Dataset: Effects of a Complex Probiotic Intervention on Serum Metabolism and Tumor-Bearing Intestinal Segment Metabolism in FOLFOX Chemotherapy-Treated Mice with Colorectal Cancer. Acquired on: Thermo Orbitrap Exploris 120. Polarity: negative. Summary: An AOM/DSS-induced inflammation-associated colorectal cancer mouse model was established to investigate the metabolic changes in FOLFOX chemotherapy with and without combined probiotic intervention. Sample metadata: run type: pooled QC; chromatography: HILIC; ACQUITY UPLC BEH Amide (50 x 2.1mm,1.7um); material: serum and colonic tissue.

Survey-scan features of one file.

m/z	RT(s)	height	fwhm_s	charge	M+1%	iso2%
627.973	197	4.1e6	2	-	-	-
803.959	197	2.7e6	2	-	-	-
141.016	198	6.5e8	3	1	4	1
874.483	198	2.5e6	6	-	-	-
738.996	199	3.4e7	7	1	19	5
779.997	199	1.1e7	5	-	-	-
862.000	199	9.9e6	5	1	21	-
780.499	199	4.7e6	5	1	16	-
1067.508	199	4.2e6	5	2	124	-
1149.512	199	3.5e6	4	2	93	-
915.484	199	2.3e6	5	-	-	-
1120.491	199	2.3e6	5	-	-	-
387.025	199	4.4e8	6	1	11	2
469.028	199	3.7e8	5	1	14	3
551.030	199	3.2e8	5	1	16	4
305.022	199	2.7e8	7	1	9	2
633.033	199	2.2e8	5	1	18	5
715.035	199	1.7e8	5	1	22	6
223.019	199	1.1e8	7	1	7	1
797.038	199	7.5e7	5	1	22	7
879.041	199	4.6e7	4	1	25	6
961.043	199	3.2e7	4	1	26	7
820.999	199	3.0e7	6	1	23	5
1043.046	199	1.9e7	4	1	27	5
850.020	199	1.7e7	4	1	25	-
891.021	199	1.5e7	4	1	26	-
932.023	199	1.5e7	4	1	25	-
809.019	199	1.5e7	5	1	21	-
768.017	199	1.4e7	5	1	18	-
973.024	199	1.4e7	4	1	26	-
920.042	199	1.3e7	4	1	23	-
838.039	199	1.1e7	4	1	20	-
1002.045	199	1.1e7	4	1	32	-
1149.010	199	1.1e7	5	1	31	8
1014.025	199	1.0e7	4	2	66	-
1055.027	199	1.0e7	4	2	65	-
1125.050	199	1.0e7	3	1	33	5
727.016	199	1.0e7	5	1	12	-
70.337	199	1.0e7	5	-	-	-
1084.049	199	8.4e6	3	1	31	-
1137.030	199	8.0e6	3	1	27	-
1096.028	199	7.5e6	4	2	75	-
891.523	199	7.5e6	5	1	16	-
79.449	199	6.9e6	5	-	-	-
973.526	199	6.9e6	4	1	19	-
1108.008	199	6.8e6	5	1	31	-
809.520	199	6.8e6	5	1	8	-
932.524	199	6.7e6	5	1	17	-
850.522	199	6.4e6	5	2	63	-
686.015	199	6.4e6	5	1	19	-
1043.549	199	6.3e6	3	2	81	-
920.544	199	6.0e6	4	1	14	-
838.541	199	5.3e6	5	1	9	-
1178.031	199	4.9e6	4	1	32	17
1084.550	199	4.9e6	3	1	15	-
985.505	199	4.7e6	5	2	141	-
1026.508	199	4.4e6	5	2	66	-
821.501	199	4.3e6	5	2	161	-
903.503	199	4.3e6	5	2	160	-
727.518	199	4.2e6	5	1	17	-
1166.051	199	4.1e6	4	1	39	-
797.540	199	3.8e6	4	-	-	-
1137.532	199	3.8e6	4	1	15	-
1190.012	199	3.3e6	4	1	31	-
1108.510	199	3.3e6	5	1	24	-
1178.534	199	3.0e6	3	-	-	-
1125.553	199	2.9e6	4	2	116	-
88.560	199	2.8e6	4	-	-	-
1166.552	199	2.3e6	5	1	38	-
903.002	200	3.1e7	5	1	22	7
985.004	200	2.3e7	5	1	28	7
1067.007	200	1.8e7	5	1	29	8
141.013	200	1.4e7	6	-	-	-
1026.005	200	8.8e6	5	1	33	-
944.003	200	7.9e6	5	1	28	-
961.545	200	7.3e6	3	2	112	-
879.542	200	6.8e6	4	2	172	-
1002.547	200	6.1e6	4	1	14	-
768.519	200	5.8e6	5	1	9	-
756.036	200	5.0e6	3	1	18	-
862.502	200	4.6e6	5	-	-	-
944.504	200	3.8e6	5	2	58	-
686.516	200	2.6e6	5	2	46	-
645.013	200	2.1e6	5	2	46	-
1190.513	200	2.1e6	4	-	-	-
697.995	201	1.2e7	7	-	-	-
739.498	201	4.9e6	5	-	-	-
141.009	201	4.9e6	5	-	-	-
657.495	201	3.7e6	7	1	8	-
1037.987	201	3.6e6	5	-	-	-
996.984	201	3.6e6	5	1	25	-
1119.989	201	3.2e6	5	-	-	-
1160.987	201	3.2e6	5	-	-	-
781.000	201	2.5e6	5	-	-	-
656.994	201	3.8e7	7	1	16	4
574.991	201	2.9e7	8	1	14	4
615.992	201	8.6e6	7	2	37	-
832.980	201	6.7e6	7	1	15	-
791.978	201	6.2e6	7	-	-	-
873.981	201	4.4e6	6	1	23	-
914.982	201	4.4e6	6	1	26	-
698.497	201	4.1e6	5	1	16	-
955.984	201	4.0e6	6	-	-	-
1078.987	201	4.0e6	5	1	27	-
1090.968	201	4.0e6	7	1	28	-
833.482	201	2.7e6	6	-	-	-
1172.970	201	2.5e6	6	1	36	-
509.020	202	1.9e7	8	1	14	4
427.017	202	1.7e7	9	1	13	4
345.014	202	1.6e7	9	1	11	-
492.989	202	1.5e7	9	1	14	4
750.977	202	7.5e6	4	-	-	-
709.976	202	7.4e6	3	1	12	-
926.963	202	6.8e6	7	1	27	6
591.023	202	6.6e6	8	1	17	-
668.975	202	6.1e6	4	-	-	-
1008.965	202	5.9e6	7	1	26	-
844.960	202	5.9e6	4	1	30	-
627.973	202	4.3e6	3	1	12	-
778.989	202	4.0e6	4	-	-	-
885.961	202	3.7e6	3	1	18	-
967.964	202	3.5e6	3	-	-	-
803.959	202	3.3e6	3	1	16	-
1049.966	202	2.9e6	4	-	-	-
792.480	202	2.7e6	6	-	-	-
751.479	202	2.6e6	6	-	-	-
979.945	202	2.3e6	3	-	-	-
860.991	202	2.2e6	4	-	-	-
410.986	203	1.0e7	9	1	11	-
263.011	203	5.4e6	10	1	8	-
762.957	203	4.1e6	4	1	20	-
696.986	203	4.0e6	5	-	-	-
614.984	203	3.5e6	5	-	-	-
586.972	203	3.1e6	4	1	11	-
721.956	203	2.4e6	4	1	18	-
938.943	203	2.2e6	3	1	26	-
170.043	203	9.3e6	3	-	-	-
181.009	203	7.9e6	9	1	5	-
99.006	203	5.8e6	9	-	-	-
416.051	203	4.9e6	3	1	14	-
498.054	203	4.0e6	2	1	12	-
334.048	203	3.2e6	2	-	-	-
680.955	203	3.1e6	5	1	17	-
580.057	203	2.3e6	2	-	-	-
88.040	205	9.1e6	3	1	3	-
212.064	205	7.4e6	3	-	-	-
376.070	205	3.9e6	3	-	-	-
458.073	205	3.7e6	3	-	-	-
130.062	205	2.8e6	3	-	-	-
294.067	205	2.4e6	3	-	-	-
540.076	205	2.4e6	3	-	-	-
89.024	205	2.4e6	9	-	-	-
328.983	206	2.7e6	8	1	8	2
246.980	207	2.3e6	7	1	8	-
165.019	213	4.9e6	4	1	9	1
146.965	215	5.5e6	19	-	-	-
230.039	224	3.0e6	9	1	5	-
145.061	225	1.9e7	3	1	5	1
239.076	225	5.6e6	3	1	10	2
179.055	225	4.9e6	3	1	7	-
325.124	225	3.6e6	3	1	13	3
316.116	225	2.6e7	3	1	11	2
242.079	225	2.2e7	3	1	8	1
117.019	226	1.8e7	3	1	5	1
121.044	226	5.3e6	3	1	5	-
146.966	237	3.5e6	20	-	-	-
194.927	248	1.2e8	3	1	0	9
96.960	248	8.7e7	3	1	0	5
259.838	248	2.7e6	4	-	-	-
216.908	248	2.4e6	4	-	-	-
252.914	250	3.4e6	3	-	-	-
270.938	250	2.4e6	4	-	-	-
288.949	251	5.1e6	4	-	-	-
272.882	251	2.1e6	4	-	-	-
133.014	252	2.3e6	11	1	5	1
173.009	253	9.9e6	6	1	7	1
129.019	253	4.0e6	2	1	6	1
818.851	274	3.4e6	4	2	82	-
191.019	289	1.1e7	17	1	7	1
194.905	311	1.4e7	16	-	-	-
195.905	311	2.4e6	15	1	8	3
272.882	312	5.1e6	16	-	-	-
